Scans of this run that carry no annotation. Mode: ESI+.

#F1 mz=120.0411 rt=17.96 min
56.9645 <3>  65.0384 <80>  66.0421 <5>  72.0810 <13>  78.9850 <11>  82.0141 <2>  92.0495 <100>  93.0535 <8>  96.9954 <12>  120.0441 <12>

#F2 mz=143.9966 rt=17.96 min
60.9861 <21>  64.9782 <18>  80.9933 <31>  84.9599 <100>  88.0757 <30>  90.9883 <17>  91.0537 <17>  104.0094 <30>  122.0191 <57>  124.0151 <39>

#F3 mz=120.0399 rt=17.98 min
56.9649 <4>  65.0385 <88>  66.0421 <7>  72.0807 <20>  76.9273 <2>  78.9849 <10>  92.0499 <100>  93.0527 <4>  96.9951 <7>  99.9484 <3>

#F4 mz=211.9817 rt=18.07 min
70.0648 <15>  84.9597 <94>  86.0964 <6>  97.9915 <7>  98.0606 <11>  143.9963 <6>  169.0766 <27>  185.0719 <6>  193.0761 <100>  194.0784 <12>

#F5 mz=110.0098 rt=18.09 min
56.9645 <27>  68.9822 <68>  72.9372 <90>  77.9980 <28>  81.9381 <50>  82.0131 <32>  86.9925 <59>  87.0044 <35>  90.9482 <49>  99.9476 <100>

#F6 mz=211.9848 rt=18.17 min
70.0658 <14>  84.9598 <95>  86.0963 <10>  97.9910 <11>  98.0599 <8>  131.9307 <9>  169.0776 <20>  192.0675 <10>  193.0763 <100>  194.0800 <11>

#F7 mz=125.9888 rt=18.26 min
56.9644 <4>  78.0339 <3>  79.0545 <6>  80.0502 <5>  82.9808 <4>  84.9599 <100>  96.0809 <12>  102.9694 <6>  124.0396 <5>  124.0756 <13>

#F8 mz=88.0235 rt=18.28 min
54.9374 <17>  55.9341 <12>  55.9808 <44>  56.9641 <62>  59.0354 <11>  68.9648 <9>  70.0645 <67>  72.9376 <100>  81.9373 <52>  86.0595 <16>

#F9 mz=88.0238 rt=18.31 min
55.9812 <43>  56.9641 <53>  60.9588 <8>  66.0057 <8>  70.0650 <100>  70.9428 <11>  72.9368 <72>  79.9408 <8>  81.9367 <39>  82.9821 <16>

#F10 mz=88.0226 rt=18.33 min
55.9339 <22>  55.9805 <40>  56.9648 <60>  58.9613 <15>  70.0652 <100>  72.9371 <49>  75.0266 <14>  76.0402 <13>  81.9384 <24>  82.9799 <21>

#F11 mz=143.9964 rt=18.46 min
74.0596 <11>  80.9931 <13>  84.9602 <100>  102.0921 <16>  104.0084 <22>  106.0045 <19>  118.0651 <15>  122.0199 <34>  124.0152 <27>  142.0872 <11>

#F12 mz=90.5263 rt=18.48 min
55.9810 <31>  56.9641 <23>  61.9975 <11>  65.0384 <39>  67.0214 <10>  71.0299 <29>  72.9376 <94>  81.9380 <32>  82.0138 <100>  87.0041 <23>

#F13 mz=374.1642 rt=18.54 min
221.0126 <34>  239.0227 <29>  271.1390 <34>  277.0744 <38>  289.1471 <33>  295.0847 <47>  307.1579 <100>  312.9120 <27>  313.0966 <45>  313.2078 <25>

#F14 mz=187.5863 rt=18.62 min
55.9336 <15>  56.9646 <14>  62.9284 <16>  67.0553 <18>  84.9598 <100>  88.9531 <12>  97.9698 <17>  118.9439 <40>  131.9614 <15>  145.0089 <12>

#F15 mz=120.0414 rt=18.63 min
65.0383 <79>  66.0338 <3>  66.0425 <6>  72.0810 <7>  78.9845 <11>  82.0138 <2>  92.0499 <100>  93.0533 <9>  96.9958 <4>  120.0451 <7>

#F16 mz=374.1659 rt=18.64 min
257.0320 <18>  271.1346 <19>  294.8994 <41>  295.0862 <31>  307.1585 <100>  310.9144 <24>  312.9119 <40>  313.0980 <36>  316.1753 <19>  325.1682 <24>

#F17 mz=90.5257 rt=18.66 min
55.9810 <35>  56.9641 <46>  65.0380 <21>  70.0123 <15>  71.0292 <29>  72.9374 <100>  81.0461 <15>  81.9371 <52>  82.0138 <89>  88.9537 <15>

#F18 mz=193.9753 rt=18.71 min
58.9601 <100>  66.0187 <87>  72.0796 <29>  82.0134 <36>  84.9606 <45>  107.0491 <31>  110.0089 <63>  128.0190 <31>  129.0193 <27>  135.0460 <61>

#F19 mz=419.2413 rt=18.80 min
71.0859 <15>  295.1946 <18>  311.8373 <17>  313.2062 <56>  314.2082 <16>  331.2147 <13>  335.1501 <13>  365.8677 <17>  375.8533 <17>  419.2411 <100>

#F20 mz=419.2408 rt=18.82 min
84.9616 <30>  206.0344 <13>  265.0205 <27>  295.1944 <44>  313.2053 <53>  331.2141 <13>  332.2188 <14>  339.2003 <15>  347.8552 <18>  419.2396 <100>

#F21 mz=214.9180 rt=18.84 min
56.9650 <7>  82.0139 <6>  84.0090 <6>  84.9601 <100>  97.9909 <17>  100.9896 <8>  125.9858 <7>  131.0023 <20>  131.9302 <10>  151.9362 <7>

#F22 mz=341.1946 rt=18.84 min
70.0649 <16>  240.2335 <4>  256.2644 <4>  265.0251 <4>  267.1228 <7>  296.2948 <100>  297.2995 <16>  311.1890 <7>  313.2039 <6>  325.3236 <10>

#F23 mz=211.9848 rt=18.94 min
70.0648 <15>  84.9601 <88>  97.9914 <7>  98.0600 <8>  125.9860 <11>  138.1281 <9>  169.0762 <26>  185.0705 <7>  193.0764 <100>  194.0805 <14>

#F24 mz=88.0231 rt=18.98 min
55.9342 <31>  55.9803 <27>  56.0490 <13>  56.9647 <100>  57.9345 <11>  70.0655 <90>  70.9428 <16>  72.9368 <55>  81.9380 <56>  82.9804 <31>

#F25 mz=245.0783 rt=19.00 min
69.0697 <45>  70.0651 <17>  84.9603 <100>  85.1003 <16>  97.9919 <23>  109.1025 <16>  112.9927 <28>  120.0806 <47>  131.0030 <73>  198.9400 <17>

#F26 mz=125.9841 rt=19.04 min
56.9646 <5>  80.0500 <6>  81.0575 <4>  82.9809 <5>  84.9596 <100>  93.0191 <3>  96.0810 <14>  102.9705 <4>  124.0396 <7>  124.0763 <13>

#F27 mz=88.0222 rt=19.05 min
55.9808 <27>  56.9646 <19>  70.0653 <100>  71.0678 <13>  71.9397 <9>  72.9371 <28>  81.9375 <20>  82.9804 <9>  85.9617 <8>  88.0240 <11>

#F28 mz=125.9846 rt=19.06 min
56.9647 <6>  69.0701 <3>  78.0338 <5>  80.0489 <5>  82.0133 <3>  84.9598 <100>  96.0808 <13>  102.9696 <4>  110.9748 <3>  124.0759 <14>

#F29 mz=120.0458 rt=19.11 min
65.0386 <97>  66.0336 <3>  66.0417 <7>  72.0804 <10>  78.9846 <11>  84.9594 <3>  92.0498 <100>  93.0522 <6>  96.9945 <6>  120.0443 <21>

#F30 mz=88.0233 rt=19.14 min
55.9349 <56>  55.9812 <55>  56.9650 <62>  68.0510 <17>  70.0647 <81>  72.9370 <100>  81.9380 <52>  82.9785 <22>  82.9953 <12>  86.0609 <32>

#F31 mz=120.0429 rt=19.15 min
65.0385 <78>  66.0421 <3>  72.0809 <11>  78.9846 <14>  92.0494 <100>  93.0524 <5>  96.9959 <7>  98.9754 <3>  99.9488 <3>  120.0448 <13>

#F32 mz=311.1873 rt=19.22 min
84.9590 <54>  111.0429 <17>  120.0444 <20>  131.0021 <26>  186.9240 <18>  209.1181 <100>  211.9865 <19>  232.9280 <24>  237.1137 <28>  248.9009 <21>

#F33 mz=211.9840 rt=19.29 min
70.0646 <29>  84.9600 <99>  86.0974 <13>  97.9906 <11>  98.0599 <9>  131.9297 <9>  169.0768 <30>  185.0703 <13>  193.0763 <100>  194.0783 <14>

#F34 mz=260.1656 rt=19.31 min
84.0095 <12>  84.9597 <6>  86.0066 <6>  102.0204 <11>  120.0298 <4>  125.0361 <3>  175.0634 <4>  236.9456 <4>  258.1497 <3>  260.1649 <100>

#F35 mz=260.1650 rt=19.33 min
71.0855 <2>  84.0095 <13>  84.9596 <9>  85.0101 <3>  102.0199 <11>  131.0018 <2>  175.0641 <8>  230.9280 <2>  258.1489 <6>  260.1652 <100>

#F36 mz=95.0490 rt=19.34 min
71.0290 <31>  80.0350 <15>  81.0330 <11>  82.0137 <100>  83.0154 <30>  84.0115 <11>  91.0140 <61>  92.0158 <25>  93.0130 <11>  95.0489 <9>

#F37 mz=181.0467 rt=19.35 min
84.9594 <59>  97.9687 <100>  101.9498 <31>  113.9644 <30>  120.0445 <10>  121.0642 <37>  124.0746 <13>  140.9598 <28>  158.9685 <22>  176.9810 <24>

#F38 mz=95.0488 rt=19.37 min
56.9649 <10>  62.0234 <14>  63.0231 <6>  71.0295 <34>  80.0345 <19>  82.0140 <100>  83.0155 <19>  84.0108 <21>  91.0143 <32>  92.0165 <5>

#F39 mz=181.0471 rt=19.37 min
56.9424 <18>  84.9598 <50>  97.9692 <100>  97.9911 <16>  98.9752 <14>  101.9491 <24>  113.9636 <33>  117.9904 <14>  118.9438 <20>  121.0651 <37>

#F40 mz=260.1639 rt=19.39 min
84.0098 <13>  84.9596 <5>  85.0100 <4>  102.0198 <7>  175.0632 <4>  196.0063 <2>  197.0841 <2>  236.9474 <3>  258.1488 <3>  260.1650 <100>

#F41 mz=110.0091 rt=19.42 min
55.9812 <38>  56.9642 <27>  68.9823 <55>  72.9369 <35>  86.9926 <26>  87.0047 <26>  90.9476 <21>  91.0535 <23>  96.9876 <19>  99.9481 <100>

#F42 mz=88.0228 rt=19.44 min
55.9336 <11>  55.9801 <13>  56.9647 <25>  57.9343 <11>  70.0653 <100>  72.0815 <9>  72.9373 <54>  81.9376 <29>  82.9802 <17>  88.0233 <10>

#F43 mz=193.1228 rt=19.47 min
58.9602 <100>  66.0189 <45>  84.9597 <40>  97.9919 <35>  99.9873 <36>  100.0238 <29>  110.0088 <70>  111.0077 <23>  128.0198 <30>  135.0445 <41>

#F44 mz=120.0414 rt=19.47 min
65.0383 <90>  66.0427 <3>  72.0807 <9>  78.9850 <11>  92.0495 <100>  93.0541 <7>  96.9955 <7>  105.0442 <3>  110.0605 <3>  120.0445 <17>

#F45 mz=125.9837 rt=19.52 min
56.9647 <6>  78.0341 <4>  79.0549 <4>  80.0495 <8>  82.0649 <3>  84.9599 <100>  96.0810 <15>  110.9773 <3>  124.0394 <4>  124.0762 <11>

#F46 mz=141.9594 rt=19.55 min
62.9292 <23>  80.9935 <10>  84.9598 <100>  92.0493 <13>  95.0512 <9>  97.9916 <11>  104.0081 <12>  121.9656 <11>  122.0187 <19>  124.0748 <14>

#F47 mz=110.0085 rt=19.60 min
55.9808 <32>  56.9641 <23>  68.9823 <52>  72.9371 <33>  81.9377 <26>  84.9596 <21>  86.9926 <30>  90.9472 <29>  94.0416 <21>  99.9482 <100>

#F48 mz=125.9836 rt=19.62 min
56.9648 <4>  80.0499 <10>  82.9808 <8>  84.9597 <100>  94.0644 <4>  96.0804 <18>  100.0240 <4>  102.9702 <5>  124.0403 <9>  124.0757 <14>

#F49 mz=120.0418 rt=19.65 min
56.9644 <3>  65.0385 <83>  66.0418 <6>  72.0808 <13>  78.9844 <8>  92.0496 <100>  93.0524 <4>  96.9958 <4>  110.0598 <4>  120.0445 <17>

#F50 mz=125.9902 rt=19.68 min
68.0501 <3>  78.0331 <7>  79.0531 <4>  80.0496 <7>  82.9800 <4>  84.9596 <100>  96.0442 <5>  96.0807 <15>  124.0398 <8>  124.0748 <11>

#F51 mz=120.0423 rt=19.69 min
65.0384 <78>  72.0806 <10>  78.9848 <11>  84.9606 <2>  92.0496 <100>  93.0538 <9>  96.9946 <6>  97.9913 <3>  99.9476 <3>  120.0440 <12>

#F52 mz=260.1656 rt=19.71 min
84.0091 <10>  84.9604 <2>  86.0066 <2>  102.0208 <3>  120.0310 <2>  175.0631 <5>  194.9093 <2>  236.9487 <1>  258.1498 <3>  260.1647 <100>

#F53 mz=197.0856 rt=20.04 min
62.9532 <32>  70.0646 <60>  72.0803 <29>  74.9308 <100>  84.9595 <78>  98.9758 <42>  110.0078 <34>  114.9722 <98>  115.9574 <52>  135.9457 <37>

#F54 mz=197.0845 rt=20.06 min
70.0654 <24>  74.9309 <100>  76.9276 <19>  81.0694 <19>  84.9592 <84>  97.9910 <20>  113.9855 <20>  114.9713 <68>  117.9355 <22>  124.9676 <28>

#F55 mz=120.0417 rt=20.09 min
65.0386 <90>  66.0338 <3>  66.0418 <5>  72.0807 <19>  78.9847 <9>  92.0496 <100>  93.0526 <9>  96.9951 <5>  110.0598 <3>  120.0443 <21>

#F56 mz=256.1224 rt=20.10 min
69.0692 <25>  83.0848 <29>  84.0087 <64>  84.9598 <100>  102.0209 <55>  186.0559 <33>  186.9232 <54>  197.0850 <30>  214.9172 <40>  250.9384 <33>

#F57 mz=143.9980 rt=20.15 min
80.9921 <10>  84.9598 <100>  101.9495 <8>  102.0905 <12>  104.0094 <13>  106.0045 <8>  118.0648 <9>  121.9664 <12>  122.0190 <14>  142.0862 <8>

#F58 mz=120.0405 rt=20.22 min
65.0383 <82>  66.0417 <3>  71.9534 <4>  72.0804 <12>  72.9370 <4>  78.9844 <9>  92.0493 <100>  93.0536 <6>  97.9906 <3>  120.0435 <14>

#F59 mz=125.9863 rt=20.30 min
56.9646 <9>  78.0346 <6>  80.0492 <4>  82.0649 <3>  84.9597 <100>  96.0810 <14>  102.9698 <3>  110.9757 <5>  124.0397 <6>  124.0758 <12>

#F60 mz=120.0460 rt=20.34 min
56.9644 <4>  65.0385 <100>  66.0337 <6>  66.0426 <4>  72.0805 <13>  78.9845 <7>  92.0493 <99>  93.0528 <12>  96.9960 <3>  120.0447 <18>

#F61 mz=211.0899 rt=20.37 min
56.9644 <4>  84.9594 <35>  85.9628 <4>  97.9925 <3>  154.0742 <3>  169.0755 <10>  183.1493 <3>  193.0763 <41>  194.0797 <7>  211.0869 <100>

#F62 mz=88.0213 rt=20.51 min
55.9796 <30>  56.9648 <87>  57.9347 <31>  70.0649 <73>  70.9415 <37>  72.9374 <100>  79.9426 <31>  80.9420 <33>  81.9375 <68>  82.9813 <31>

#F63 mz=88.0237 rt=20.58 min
55.9348 <10>  55.9807 <31>  56.9641 <26>  57.0583 <9>  68.0496 <8>  70.0648 <67>  72.9370 <100>  80.0088 <7>  81.9369 <17>  82.0130 <7>

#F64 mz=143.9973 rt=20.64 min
62.9289 <10>  80.9939 <6>  84.9597 <100>  88.0756 <14>  102.0917 <7>  104.0085 <6>  121.9663 <11>  122.0197 <10>  124.0159 <10>  142.0866 <8>

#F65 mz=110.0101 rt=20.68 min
55.9802 <34>  56.9649 <37>  67.9352 <20>  68.9824 <60>  72.9371 <46>  81.9373 <29>  86.9927 <39>  90.9473 <22>  99.9483 <100>  100.9496 <19>

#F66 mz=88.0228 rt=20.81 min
55.9341 <15>  55.9806 <17>  56.9645 <27>  60.0437 <6>  68.0507 <7>  70.0653 <48>  72.9370 <100>  81.9370 <16>  81.9598 <5>  82.9803 <15>

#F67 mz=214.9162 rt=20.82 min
69.0337 <7>  74.9309 <11>  82.0150 <9>  84.9597 <100>  97.9912 <16>  100.9371 <6>  131.0007 <17>  140.1447 <7>  177.0086 <10>  194.9119 <7>

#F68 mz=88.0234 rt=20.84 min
55.9806 <37>  56.9646 <47>  65.9654 <11>  70.0656 <100>  70.9412 <12>  71.0692 <6>  72.9378 <41>  74.9298 <6>  81.9381 <14>  84.0130 <6>

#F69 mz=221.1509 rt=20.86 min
82.0144 <20>  84.0098 <89>  84.9598 <100>  85.0101 <27>  97.9691 <26>  101.9496 <34>  102.0203 <69>  104.0174 <24>  194.9100 <21>  207.0563 <32>

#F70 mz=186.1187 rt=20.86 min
71.0733 <8>  84.9598 <100>  86.0960 <11>  86.9923 <7>  97.9683 <9>  97.9912 <15>  99.9709 <11>  101.9497 <20>  129.9454 <6>  142.1238 <11>

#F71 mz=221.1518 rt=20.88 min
56.9643 <23>  84.0097 <100>  84.9599 <68>  85.0117 <24>  97.9685 <39>  97.9906 <24>  101.9505 <26>  102.0212 <31>  113.9643 <24>  207.0555 <39>

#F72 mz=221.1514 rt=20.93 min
84.0096 <100>  84.9593 <39>  97.9699 <30>  101.9487 <12>  102.0209 <42>  113.9640 <15>  120.0289 <13>  176.9802 <16>  207.0554 <17>  216.9521 <13>

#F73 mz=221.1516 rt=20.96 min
84.0098 <64>  84.9602 <100>  85.0104 <23>  97.9686 <30>  101.9507 <61>  102.0201 <43>  104.0179 <15>  143.9965 <15>  176.9794 <30>  179.0608 <20>

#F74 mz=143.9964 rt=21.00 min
60.9861 <8>  62.9292 <13>  84.9595 <100>  88.0754 <26>  97.9912 <9>  101.9496 <20>  102.9717 <9>  104.0097 <7>  121.9665 <24>  122.0221 <8>

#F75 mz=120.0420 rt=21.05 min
56.9646 <4>  65.0385 <97>  72.0809 <20>  78.9846 <13>  92.0497 <100>  93.0527 <4>  96.9951 <5>  97.9910 <4>  99.9487 <4>  120.0449 <18>

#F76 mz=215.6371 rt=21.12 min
56.9646 <27>  67.0540 <11>  74.9313 <11>  84.0099 <54>  84.9601 <100>  95.0855 <11>  98.9751 <14>  102.0204 <23>  131.0033 <15>  131.9315 <17>

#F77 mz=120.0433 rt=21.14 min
56.9645 <5>  65.0387 <79>  66.0418 <6>  72.0812 <9>  78.9846 <6>  79.0180 <2>  92.0495 <100>  93.0542 <5>  96.9953 <5>  120.0448 <15>

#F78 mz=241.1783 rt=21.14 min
69.0698 <18>  71.0852 <47>  81.0315 <42>  84.9596 <100>  85.1000 <14>  101.9505 <29>  119.9617 <14>  120.0810 <15>  124.9939 <13>  149.0131 <24>

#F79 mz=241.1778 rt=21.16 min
71.0863 <34>  81.0311 <63>  84.9598 <100>  97.9918 <16>  120.9797 <17>  131.0023 <16>  153.0888 <14>  177.0444 <15>  222.9425 <14>  239.1290 <13>

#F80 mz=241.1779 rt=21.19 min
71.0849 <12>  81.0311 <100>  84.9603 <66>  85.1011 <14>  97.9911 <21>  113.9865 <17>  131.0014 <25>  153.0892 <29>  225.1154 <14>  233.1066 <15>

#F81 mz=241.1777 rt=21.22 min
57.0699 <18>  71.0860 <25>  81.0309 <100>  84.9593 <38>  95.0854 <16>  101.9496 <14>  110.0705 <13>  124.9922 <12>  131.0010 <13>  221.9308 <12>

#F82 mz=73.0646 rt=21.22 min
65.0036 <32>  65.1769 <23>  70.9623 <35>  73.0646 <100>

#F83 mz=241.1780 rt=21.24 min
81.0313 <100>  84.9592 <30>  85.1009 <8>  97.0269 <7>  97.9922 <15>  101.9503 <12>  153.0898 <8>  156.8917 <8>  215.0947 <9>  233.1052 <9>

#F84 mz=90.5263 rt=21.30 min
55.9347 <14>  55.9806 <100>  56.9648 <15>  57.9344 <27>  71.0289 <40>  72.9369 <69>  81.9378 <29>  82.0135 <78>  82.0231 <13>  86.0064 <11>

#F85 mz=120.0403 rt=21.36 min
56.9647 <3>  65.0387 <77>  66.0333 <3>  66.0422 <4>  72.0806 <12>  78.9851 <11>  79.0188 <2>  92.0497 <100>  93.0530 <8>  96.9946 <3>

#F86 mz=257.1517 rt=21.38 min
71.0847 <19>  84.0092 <100>  84.9604 <41>  85.1012 <28>  95.0848 <20>  175.0639 <50>  186.0554 <37>  197.1294 <28>  234.9556 <19>  247.1245 <23>

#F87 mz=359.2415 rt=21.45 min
62.9906 <7>  84.9593 <8>  91.0546 <8>  272.8844 <6>  297.2225 <10>  301.0877 <7>  315.2381 <13>  319.1031 <8>  333.2509 <14>  359.2407 <100>

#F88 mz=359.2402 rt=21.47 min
57.0698 <8>  84.9604 <14>  131.0020 <7>  182.0273 <10>  186.9245 <8>  211.1443 <8>  320.9016 <9>  333.2493 <24>  339.2199 <9>  359.2407 <100>

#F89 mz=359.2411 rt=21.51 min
62.9895 <9>  78.9844 <10>  84.9593 <10>  187.0300 <9>  188.9174 <10>  280.2210 <9>  297.2310 <10>  318.9064 <9>  333.2473 <18>  359.2420 <100>

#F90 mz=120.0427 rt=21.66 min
56.9648 <3>  65.0385 <65>  66.0424 <3>  72.0810 <12>  78.9849 <7>  92.0498 <100>  93.0528 <9>  96.9946 <3>  99.9491 <3>  120.0448 <11>

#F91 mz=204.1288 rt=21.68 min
71.0850 <9>  84.9597 <100>  86.9542 <5>  97.9917 <18>  101.9513 <7>  102.9704 <13>  114.9720 <6>  116.0023 <5>  130.9998 <6>  162.9205 <8>

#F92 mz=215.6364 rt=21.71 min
84.0095 <44>  84.9598 <100>  88.9528 <9>  97.9921 <29>  102.0204 <19>  131.0010 <28>  131.9311 <31>  133.9306 <15>  133.9676 <13>  187.1219 <10>

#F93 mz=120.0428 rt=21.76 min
56.9643 <4>  65.0386 <73>  66.0405 <3>  72.0807 <16>  78.9854 <5>  92.0496 <100>  93.0522 <9>  96.9954 <6>  97.9921 <4>  120.0455 <15>

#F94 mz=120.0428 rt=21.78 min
56.9651 <3>  65.0385 <84>  72.0808 <12>  76.9288 <2>  78.9847 <8>  92.0495 <100>  93.0526 <7>  96.9954 <5>  110.0603 <3>  120.0450 <9>

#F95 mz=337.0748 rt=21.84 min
84.9607 <25>  211.1003 <37>  247.1232 <100>  295.1926 <31>  297.1292 <32>  299.0633 <38>  300.0645 <28>  313.1074 <34>  331.2170 <26>  337.0754 <67>

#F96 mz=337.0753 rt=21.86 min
84.9594 <44>  203.0765 <19>  211.1012 <57>  229.1118 <89>  232.9265 <18>  247.1215 <100>  248.1256 <28>  257.2479 <20>  299.0624 <67>  313.2062 <53>

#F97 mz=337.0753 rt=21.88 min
84.9598 <29>  211.0996 <28>  229.1122 <53>  247.1222 <80>  248.1266 <18>  281.0529 <30>  282.0537 <13>  299.0626 <100>  300.0623 <28>  313.2062 <29>

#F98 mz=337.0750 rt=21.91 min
211.1004 <13>  229.1119 <20>  247.1225 <26>  281.0510 <21>  283.0294 <11>  299.0619 <100>  300.0618 <25>  313.2073 <14>  314.2065 <7>  337.0769 <20>

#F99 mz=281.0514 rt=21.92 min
73.0469 <29>  83.0841 <19>  84.9596 <100>  209.0701 <14>  216.9501 <29>  234.9620 <24>  235.9649 <17>  265.0174 <31>  266.9995 <41>  281.0517 <40>

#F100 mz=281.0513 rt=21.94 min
57.0700 <29>  58.9609 <27>  69.0717 <38>  83.0874 <36>  84.9601 <67>  198.9406 <38>  248.9886 <88>  265.0189 <92>  266.9982 <100>  281.0520 <71>

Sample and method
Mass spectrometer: maXis
This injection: run type: blank
Data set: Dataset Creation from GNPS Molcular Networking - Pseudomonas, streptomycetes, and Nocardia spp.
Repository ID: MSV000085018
